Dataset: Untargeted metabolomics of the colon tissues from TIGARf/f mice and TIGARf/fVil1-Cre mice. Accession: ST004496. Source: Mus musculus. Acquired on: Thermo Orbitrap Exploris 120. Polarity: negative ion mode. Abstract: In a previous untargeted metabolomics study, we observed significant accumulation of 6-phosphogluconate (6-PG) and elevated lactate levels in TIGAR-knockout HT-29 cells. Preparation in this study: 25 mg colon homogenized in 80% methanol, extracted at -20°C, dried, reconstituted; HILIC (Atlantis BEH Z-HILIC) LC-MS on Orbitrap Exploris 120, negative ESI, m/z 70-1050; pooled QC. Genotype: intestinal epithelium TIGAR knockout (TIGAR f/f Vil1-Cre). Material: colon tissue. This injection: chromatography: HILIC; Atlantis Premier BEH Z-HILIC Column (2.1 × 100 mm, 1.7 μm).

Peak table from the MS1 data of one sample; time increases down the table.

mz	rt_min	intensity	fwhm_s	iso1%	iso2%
588.8340	3.78	8.2e5	8	-	-
786.7861	3.78	7.6e5	8	-	-
156.9966	3.78	6.7e5	2	-	-
884.7631	3.78	7.5e5	7	-	-
408.9109	3.78	5.7e5	9	-	-
686.8109	3.79	1.3e6	9	-	-
882.7647	3.79	9.8e5	8	-	-
730.8770	3.79	5.4e5	4	-	-
590.8320	3.79	3.6e5	8	-	-
980.7414	3.79	6.7e5	7	29	79
310.9344	3.80	6.2e5	5	-	-
506.8881	3.80	4.6e5	9	-	-
784.7879	3.80	1.2e6	8	-	-
436.9454	3.81	5.5e5	7	-	-
632.8997	3.81	5.4e5	11	-	-
534.9227	3.81	5.3e5	11	-	-
532.9248	3.81	1.3e6	11	-	-
396.9791	3.81	7.1e5	11	-	-
158.9951	3.82	6.3e5	4	-	-
434.9476	3.82	2.3e6	12	-	-
336.9710	3.83	2.9e6	12	-	-
238.9939	3.83	1.8e6	8	9	-
158.9890	3.83	3.2e6	2	-	-
112.0517	3.83	2.0e6	8	-	-
159.9654	3.83	4.0e5	15	-	-
114.0561	3.85	7.5e5	2	-	-
102.0561	3.85	4.3e5	5	7	-
112.0517	3.86	1.8e6	1	-	-
157.9942	3.86	1.2e6	3	-	-
114.0561	3.87	7.4e5	3	-	-
203.0230	3.87	6.4e5	7	-	-
320.9971	3.87	4.5e5	6	14	10
181.0718	3.88	5.4e5	2	-	-
242.0435	3.88	5.4e5	5	10	-
125.0179	3.88	4.8e5	1	9	-
130.0510	3.89	8.0e5	1	-	-
173.0568	3.89	5.4e5	3	8	-
103.0037	3.89	4.5e5	5	-	-
167.0210	3.89	6.3e5	1	-	-
132.0667	3.89	4.3e5	5	-	-
134.0472	3.90	6.6e5	3	-	-
116.0717	3.90	5.3e5	1	-	-
83.0251	3.90	5.2e5	2	-	-
143.0350	3.90	3.6e5	2	-	-
181.0718	3.91	8.1e5	1	-	-
75.0088	3.91	8.3e5	2	5	-
166.0293	3.91	5.5e5	2	7	-
112.0517	3.92	1.9e6	4	-	-
128.0354	3.92	1.0e6	6	-	-
83.0251	3.92	7.7e5	2	-	-
134.0473	3.92	6.6e5	2	-	-
119.0170	3.92	5.2e5	3	-	-
161.0456	3.92	1.4e6	3	8	-
129.0194	3.92	9.6e5	4	-	-
166.0292	3.92	6.7e5	2	5	-
143.0350	3.92	5.2e5	1	-	-
220.1191	3.92	4.2e5	4	-	-
163.0248	3.92	3.9e5	5	-	-
146.0823	3.93	1.6e6	4	8	-
135.0299	3.93	1.6e6	2	-	-
71.0139	3.93	8.2e5	2	-	-
145.0143	3.94	3.0e6	2	-	-
181.0718	3.94	1.2e6	3	6	-
143.0350	3.94	4.6e5	4	10	-
114.0561	3.94	7.9e5	3	-	-
119.0170	3.94	5.4e5	2	-	-
128.0353	3.95	1.1e6	1	-	-
212.0541	3.95	9.6e5	3	9	-
83.0251	3.95	7.9e5	3	5	-
228.0280	3.95	7.1e5	4	12	11
126.0032	3.95	5.3e5	1	-	-
202.0263	3.95	5.3e5	12	-	-
135.0299	3.95	2.9e6	1	-	-
180.0595	3.95	1.5e6	4	-	-
75.0088	3.95	1.2e6	3	-	-
221.0307	3.95	6.5e5	4	8	18
149.0455	3.95	5.3e5	4	-	-
178.0721	3.95	3.8e5	2	-	-
231.0025	3.95	3.7e5	2	-	-
85.0295	3.95	3.6e5	5	-	-
88.0404	3.96	1.5e6	5	-	-
79.9573	3.96	1.1e6	1	-	-
299.0651	3.96	6.8e5	1	-	-
165.0404	3.96	6.1e5	1	-	-
293.0216	3.96	2.2e6	2	8	6
182.0571	3.96	3.9e5	4	-	-
283.0912	3.96	3.6e5	2	-	-
215.0286	3.96	3.6e5	2	-	-
206.0104	3.96	3.6e5	4	-	-
277.0476	3.96	1.4e6	1	-	-
221.9844	3.96	6.6e5	2	-	-
224.9589	3.96	6.4e5	2	-	-
342.0261	3.96	4.6e5	1	-	-
131.0826	3.96	4.0e5	2	-	-
162.0772	3.97	8.6e5	10	-	-
507.1500	3.97	5.3e5	1	-	-
115.0037	3.97	2.9e6	1	7	-
126.0116	3.97	8.3e5	1	-	-
208.9850	3.97	7.9e5	1	-	-
288.9743	3.97	6.3e5	6	-	-
326.0528	3.97	3.8e5	1	-	-
142.9986	3.97	3.5e5	2	-	-
612.9188	3.98	4.8e5	2	-	-
141.0169	3.98	1.5e6	2	-	-
449.9482	3.98	4.2e5	3	-	-
300.0395	3.99	8.6e5	4	-	-
574.9631	3.99	6.8e5	2	-	-
287.9814	3.99	3.6e5	9	-	-
87.0087	3.99	1.3e6	4	-	-
558.9892	3.99	4.0e5	4	-	-
115.0037	4.00	3.7e6	2	-	-
245.0125	4.00	3.6e6	3	11	6
103.0037	4.00	2.3e6	3	-	-
163.0248	4.00	1.7e6	4	-	-
824.9930	4.00	4.3e5	2	-	-
787.0364	4.00	8.4e5	5	-	-
73.0295	4.00	7.0e5	4	-	-
912.0509	4.00	4.9e5	3	-	-
244.9395	4.01	1.0e6	4	-	-
662.0219	4.01	6.2e5	3	-	-
292.0358	4.01	2.8e6	3	6	10
103.0037	4.01	2.3e6	1	-	-
537.0071	4.01	2.1e6	5	15	24
226.9289	4.01	7.3e5	6	-	-
168.0181	4.01	5.4e5	3	-	-
127.0065	4.01	4.0e5	2	-	-
332.0447	4.01	7.8e5	4	-	-
411.9922	4.02	1.5e6	6	-	-
81.9531	4.02	6.7e5	3	-	-
119.0350	4.02	4.8e5	9	-	-
112.0517	4.03	2.6e6	6	-	-
191.0197	4.04	2.6e6	6	10	-
103.0037	4.04	2.1e6	6	-	-
521.0330	4.04	9.1e5	5	-	-
632.1162	4.04	5.8e5	3	-	-
81.9531	4.05	9.4e5	3	-	-
631.1231	4.05	7.5e5	3	-	-
201.0710	4.05	1.2e6	6	-	-
106.9809	4.05	1.1e6	5	-	-
250.0215	4.05	4.0e5	2	-	-
749.0805	4.05	3.6e6	3	19	20
755.1354	4.05	2.1e6	3	28	29
874.0951	4.05	2.0e6	3	21	27
299.0216	4.05	8.8e5	2	-	-
396.0182	4.05	6.4e5	2	-	-
999.1092	4.05	6.0e5	2	-	-
1005.1636	4.05	5.3e5	2	-	-
793.0911	4.05	4.3e5	5	-	-
630.1207	4.06	3.8e6	3	-	-
624.0660	4.06	3.5e6	2	15	21
505.1060	4.06	3.2e6	3	15	15
125.0045	4.06	2.4e6	5	-	-
880.1497	4.06	1.5e6	3	-	-
380.0910	4.06	1.4e6	4	-	-
886.2047	4.06	8.6e5	3	-	-
636.1756	4.06	7.8e5	3	30	-
396.0055	4.06	6.0e5	2	-	-
882.1468	4.06	4.5e5	2	-	-
668.0767	4.06	3.9e5	4	-	-
89.0374	4.06	3.8e5	5	-	-
203.0866	4.06	2.2e6	5	-	-
87.0088	4.06	1.4e6	4	-	-
270.0289	4.06	8.3e5	4	-	-
111.0088	4.06	5.9e5	5	-	-
761.1899	4.06	4.2e5	3	-	-
511.1609	4.06	4.1e5	4	-	-
130.0622	4.07	2.9e6	5	-	-
147.0299	4.07	2.0e6	2	-	-
203.0822	4.07	7.2e5	6	-	-
83.0138	4.07	5.0e5	2	-	-
80.9652	4.07	7.5e5	5	-	-
268.0939	4.07	4.9e5	3	-	-
72.9931	4.07	4.6e5	6	-	-
99.0088	4.08	9.4e5	12	-	-
319.0478	4.08	7.6e5	2	-	-
133.0142	4.08	6.7e5	6	-	-
209.0303	4.08	3.6e5	6	-	-
101.0244	4.08	1.7e6	8	-	-
129.0194	4.08	1.5e6	8	-	-
293.0328	4.08	1.3e6	6	-	-
114.0561	4.08	8.8e5	12	-	-
147.0299	4.09	2.4e6	2	-	-
339.0734	4.09	5.9e5	1	-	-
245.0125	4.09	2.5e6	4	9	-
299.0876	4.09	4.0e5	5	-	-
436.1127	4.10	8.7e5	2	-	-
130.0510	4.10	6.1e5	5	-	-
508.1286	4.10	5.7e5	1	-	-
211.0394	4.10	4.0e5	5	-	-
75.0088	4.10	3.4e6	4	-	-
119.9761	4.10	2.7e6	4	-	-
141.0169	4.10	2.0e6	2	-	-
162.0772	4.10	1.2e6	2	11	-
277.0588	4.10	9.5e5	6	-	-
307.0671	4.10	8.3e5	3	16	-
364.0913	4.10	7.6e5	2	-	-
130.0874	4.10	6.2e5	7	-	-
272.9998	4.10	5.8e5	2	-	-
117.0194	4.10	5.6e5	4	-	-
507.1499	4.10	4.9e5	2	23	-
145.0619	4.10	4.6e5	4	-	-
245.0950	4.10	3.5e5	2	-	-
126.0033	4.10	2.5e6	2	-	-
119.0543	4.10	2.0e6	2	-	-
128.0354	4.10	1.6e6	4	-	-
208.9850	4.10	1.3e6	2	-	-
312.0371	4.10	7.7e5	2	-	-
287.0764	4.10	4.0e5	2	-	-
224.9589	4.10	4.0e5	2	-	-
120.0552	4.10	3.8e5	3	-	-
72.0091	4.11	2.0e6	3	-	-
211.0013	4.11	1.7e6	4	-	-
378.1036	4.11	1.2e6	3	17	-
298.0005	4.11	5.3e5	2	-	-
75.0281	4.11	4.9e5	3	-	-
282.0265	4.11	1.4e6	2	-	-
383.1138	4.11	1.4e6	2	18	7
173.0091	4.11	8.7e5	2	-	-
281.0215	4.12	1.8e6	2	-	-
142.9986	4.12	1.4e6	2	-	-
430.1562	4.12	8.1e5	2	16	-
501.1935	4.12	6.3e5	1	-	-
149.0455	4.12	6.3e5	2	-	-
156.9908	4.12	5.8e5	3	-	-
239.0772	4.12	1.2e6	2	-	-
306.0809	4.12	1.1e6	1	-	-
220.0075	4.12	9.0e5	2	-	-
83.0251	4.12	7.7e5	4	-	-
170.0435	4.12	5.3e5	1	-	-
219.0025	4.12	5.2e5	1	-	-
292.0440	4.12	4.8e5	1	-	-
320.0962	4.12	4.2e5	1	-	-
271.1024	4.13	2.3e6	2	11	-
230.0645	4.13	1.8e6	1	-	-
215.0649	4.13	7.4e5	1	-	-
159.0023	4.13	6.0e5	1	-	-
85.0043	4.13	4.2e5	3	-	-
260.0883	4.13	4.0e5	1	-	-
201.0255	4.13	3.6e6	7	-	-
229.0806	4.13	2.8e6	1	-	-
423.0968	4.13	5.6e5	1	-	-
708.0465	4.14	6.8e5	1	-	-
505.1002	4.14	6.7e5	1	-	-
544.0403	4.14	5.6e5	1	-	-
462.0368	4.14	4.1e5	1	-	-
528.0662	4.14	3.7e6	2	18	-
282.0571	4.14	2.4e6	2	-	-
212.0653	4.14	8.8e5	4	-	-
626.0432	4.14	7.1e5	1	-	-
320.9969	4.14	6.2e5	3	-	-
458.0738	4.14	4.1e5	4	-	-
610.0692	4.14	3.6e6	2	16	-
170.0435	4.14	3.1e6	2	-	-
692.0724	4.14	2.3e6	2	30	-
485.0030	4.14	2.3e6	12	-	-
774.0755	4.14	1.7e6	2	-	-
402.9996	4.14	1.6e6	2	-	-
698.0281	4.14	1.0e6	3	-	-
616.0257	4.14	1.0e6	2	-	-
540.0775	4.14	6.2e5	2	-	-
704.0837	4.14	5.4e5	1	-	-
288.0135	4.14	5.0e5	2	-	-
252.0466	4.14	4.9e5	6	-	-
786.0871	4.14	4.3e5	1	-	-
376.0708	4.14	3.7e5	2	-	-
181.0718	4.14	3.5e5	2	-	-
813.0154	4.15	2.4e6	11	31	-
206.0104	4.15	2.0e6	3	-	-
370.0162	4.15	1.3e6	2	-	-
452.0195	4.15	1.3e6	2	-	-
534.0225	4.15	1.1e6	3	-	-
580.0586	4.15	1.0e6	3	-	-
498.0555	4.15	1.0e6	4	-	-
780.0318	4.15	9.4e5	3	-	-
662.0619	4.15	7.8e5	3	-	-
862.0345	4.15	4.7e5	2	-	-
622.0806	4.15	4.5e5	3	-	-
390.0001	4.15	3.8e5	1	-	-
143.0212	4.15	3.4e6	7	-	-
656.9964	4.15	2.2e6	10	-	-
171.0275	4.15	2.0e6	2	-	-
217.0330	4.15	1.3e6	4	-	-
334.0497	4.15	1.2e6	5	-	-
127.0013	4.15	1.2e6	8	-	-
856.0784	4.15	9.1e5	2	-	-
619.0193	4.15	8.9e5	4	-	-
280.9786	4.15	8.8e5	2	-	-
390.0333	4.15	5.8e5	4	-	-
365.0629	4.15	5.7e5	3	-	-
448.0363	4.15	4.9e5	10	-	-
307.9976	4.15	4.0e5	2	-	-
365.0310	4.16	1.3e6	12	-	-
203.0822	4.16	1.3e6	7	-	-
977.0202	4.16	1.1e6	2	-	-
97.6722	4.16	9.3e5	1	-	-
744.0650	4.16	8.5e5	2	-	-
526.9875	4.16	5.1e5	6	-	-
381.0386	4.16	4.9e5	2	-	-
179.9972	4.16	4.8e5	3	-	-
690.9936	4.16	4.7e5	3	-	-
291.0074	4.16	1.1e6	6	-	-
362.9812	4.16	1.0e6	4	-	-
663.0460	4.16	7.8e5	2	-	-
581.0424	4.16	7.0e5	4	-	-
88.5607	4.17	2.0e6	5	-	-
701.0225	4.17	9.8e5	6	-	-
740.0029	4.17	6.4e5	8	-	-
470.0210	4.17	4.3e5	6	-	-
88.6722	4.17	3.9e5	4	-	-
158.2599	4.17	3.7e5	2	-	-
1002.0486	4.17	2.3e6	4	72	-
201.0710	4.17	2.2e6	6	21	-
416.0522	4.17	1.3e6	3	-	-
373.0099	4.17	1.2e6	4	-	-
973.0279	4.17	1.1e6	2	-	-
537.0167	4.17	1.1e6	6	-	-
961.5483	4.17	1.1e6	3	-	-
97.6723	4.17	1.0e6	3	-	-
79.5607	4.17	9.6e5	5	-	-
529.0377	4.17	8.9e5	4	-	-
335.0339	4.17	6.8e5	7	-	-
444.9843	4.17	6.1e5	5	-	-
209.0044	4.17	5.7e5	6	-	-
470.0434	4.17	4.9e5	3	-	-
135.0314	4.17	4.3e5	2	-	-
137.7589	4.17	3.8e5	3	-	-
447.0344	4.18	2.5e6	11	-	-
895.0179	4.18	1.4e6	11	-	-
920.0453	4.18	1.3e6	2	-	-
70.4491	4.18	9.8e5	6	-	-
891.0256	4.18	6.6e5	5	-	-
591.0243	4.18	6.3e5	3	-	-
608.9909	4.18	5.8e5	5	-	-
657.9998	4.18	5.2e5	4	-	-
463.0419	4.18	4.9e5	4	-	-
783.0258	4.18	4.9e5	5	-	-
76.2561	4.18	4.7e5	4	-	-
108.0124	4.18	3.4e6	1	-	-
455.0133	4.18	1.1e6	4	-	-
124.0016	4.18	8.8e5	3	-	-
492.9901	4.18	8.0e5	9	-	-
106.7838	4.18	5.6e5	5	-	-
718.0461	4.19	9.5e5	5	-	-
822.0060	4.19	6.4e5	9	-	-
116.9725	4.19	8.5e5	4	-	-
472.0369	4.19	7.3e5	4	-	-
305.0119	4.19	1.3e6	6	-	-
554.0401	4.19	9.0e5	6	-	-
223.0128	4.19	7.9e5	5	-	-
417.0363	4.19	7.0e5	4	-	-
96.7571	4.19	4.0e5	4	-	-
903.0055	4.20	2.3e6	10	-	-
985.0082	4.20	2.1e6	9	-	-
305.0139	4.20	1.1e6	4	-	-
714.9975	4.20	6.1e5	4	-	-
390.0001	4.20	4.5e5	2	-	-
140.9033	4.20	4.0e5	8	-	-
821.0025	4.20	2.2e6	10	-	-
1043.5517	4.20	8.7e5	4	-	-
929.0462	4.20	7.2e5	4	-	-
932.0265	4.20	7.1e5	5	68	-
308.0308	4.20	4.3e5	6	-	-
1014.0292	4.21	7.7e5	6	-	-
249.0527	4.22	8.2e5	3	-	-
684.0359	4.22	7.8e5	2	-	-
449.0317	4.22	4.3e5	7	-	-
225.0242	4.22	1.4e6	7	-	-
509.0214	4.22	8.7e5	6	-	-
438.0200	4.22	7.3e5	4	-	-
904.0086	4.23	8.4e5	9	-	-
119.0170	4.23	5.1e5	2	-	-
928.0428	4.23	2.2e6	4	-	-
485.0231	4.23	1.9e6	2	-	-
1010.0450	4.23	1.5e6	4	-	-
403.0200	4.23	1.5e6	2	-	-
986.0116	4.23	5.2e5	9	-	-
321.0172	4.23	4.7e5	2	-	-
780.0099	4.23	4.5e5	4	-	-
239.0141	4.24	2.6e6	2	-	-
145.9655	4.24	2.1e6	3	-	-
567.0263	4.24	1.8e6	2	18	-
649.0291	4.24	1.7e6	2	-	-
731.0324	4.24	1.3e6	2	-	-
387.0099	4.24	1.0e6	4	-	-
715.0541	4.24	1.0e6	2	-	-
119.9761	4.24	5.6e5	5	-	-
534.0019	4.24	5.1e5	2	-	-
75.7820	4.24	5.1e5	3	-	-
192.9900	4.24	5.0e5	3	-	-
952.0031	4.24	4.4e5	2	-	-
813.0359	4.24	1.3e6	2	-	-
698.0079	4.24	9.9e5	3	-	-
616.0047	4.24	7.6e5	3	-	-
930.0463	4.24	3.9e5	1	-	-
554.0067	4.24	4.2e5	9	-	-
870.0004	4.24	4.0e5	4	-	-
738.9994	4.25	2.1e6	10	-	-
1043.5510	4.25	6.3e5	1	-	-
973.0274	4.25	6.0e5	2	61	-
774.0750	4.25	3.6e5	3	-	-
